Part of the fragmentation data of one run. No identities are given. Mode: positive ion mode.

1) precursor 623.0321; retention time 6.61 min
mz	289.9443	331.9530	351.9602	393.9712	413.9759	415.9728	455.9894	457.9835	475.9929	477.9888	540.0066	541.0091	558.0175	623.0316
intensity	83	143	94	246	164	133	196	70	246	391	999	130	362	864

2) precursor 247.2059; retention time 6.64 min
mz	107.0504	108.0524	120.0621	122.0672	124.0877	135.0821	136.0822	149.0999	151.0762	156.1171	163.1096	164.1233	223.0011
intensity	999	215	44	63	208	498	68	108	40	57	173	45	48

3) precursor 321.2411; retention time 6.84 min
mz	107.0888	121.1019	134.1064	145.1013	147.1183	163.1497	173.1313	175.1478	195.1384	201.1633	202.1053	219.1371	319.3210	321.2402
intensity	220	209	175	146	243	152	160	144	159	162	142	183	174	999

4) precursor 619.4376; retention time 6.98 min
mz	289.9434	331.9533	351.9592	393.9723	413.9785	415.9731	455.9886	457.9820	475.9937	477.9895	540.0059	541.0089	558.0183	619.4388
intensity	47	75	52	142	96	96	148	47	154	262	724	60	236	999

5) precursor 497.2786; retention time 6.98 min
mz	123.1187	149.0582	185.1020	239.0889	309.1166	355.2274	385.1485	386.1560	387.1689	435.2956	441.2148	442.2188	495.5612	497.2770
intensity	25	18	16	17	19	35	57	21	21	15	417	99	21	999

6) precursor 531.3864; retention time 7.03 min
mz	143.0866	181.1573	202.1072	242.1685	251.0473	251.0916	256.2015	291.1046	307.1086	308.1201	348.1832	363.1713	419.2273	531.3873
intensity	11	11	13	12	139	12	12	15	170	14	11	296	12	999

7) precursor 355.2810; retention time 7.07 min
mz	102.0936	109.1035	123.1181	258.1712	282.3109	284.3306	296.3301	297.3351	311.2917	336.3655	338.3780	339.3786	340.3896	355.2826
intensity	25	18	16	54	13	15	211	41	39	27	372	76	15	999

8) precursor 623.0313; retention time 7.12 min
mz	287.9470	289.9435	331.9531	351.9600	393.9691	413.9773	415.9726	455.9855	475.9937	477.9880	540.0052	541.0078	558.0164	623.0320
intensity	58	68	93	82	214	128	138	221	230	389	999	115	342	934

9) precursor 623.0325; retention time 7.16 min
mz	289.9428	331.9548	351.9615	393.9709	413.9769	415.9727	455.9865	457.9824	475.9944	477.9889	540.0059	541.0092	558.0180	623.0314
intensity	53	87	70	201	132	133	178	71	229	411	999	120	315	887

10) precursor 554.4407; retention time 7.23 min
mz	102.0931	115.0418	123.1180	283.2640	284.2653	299.1946	300.2908	340.3211	341.3244	342.3259	366.3346	552.6033	554.4404
intensity	98	26	87	375	80	147	29	999	183	27	37	42	86

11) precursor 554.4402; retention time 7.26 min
mz	102.0919	123.1170	201.1082	268.2713	283.2621	284.2687	296.3294	340.3187	341.3273	366.3369	367.3391	513.3181	551.6127	552.6068
intensity	159	256	60	92	472	155	136	999	285	91	61	62	136	222

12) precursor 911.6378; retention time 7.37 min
mz	313.1768	339.2281	395.2578	438.3087	449.3011	451.3163	465.2975	466.3021	467.3115	468.3158	481.2929	482.2962	483.3069	484.3105
intensity	139	269	66	82	121	197	161	67	999	344	352	120	210	63

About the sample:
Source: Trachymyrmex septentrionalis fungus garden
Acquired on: maXis
Study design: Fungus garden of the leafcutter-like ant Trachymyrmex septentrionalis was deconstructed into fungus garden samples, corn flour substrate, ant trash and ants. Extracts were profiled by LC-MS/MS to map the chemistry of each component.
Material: fungus garden
Extract: dichloromethane:methanol 2:1
Method: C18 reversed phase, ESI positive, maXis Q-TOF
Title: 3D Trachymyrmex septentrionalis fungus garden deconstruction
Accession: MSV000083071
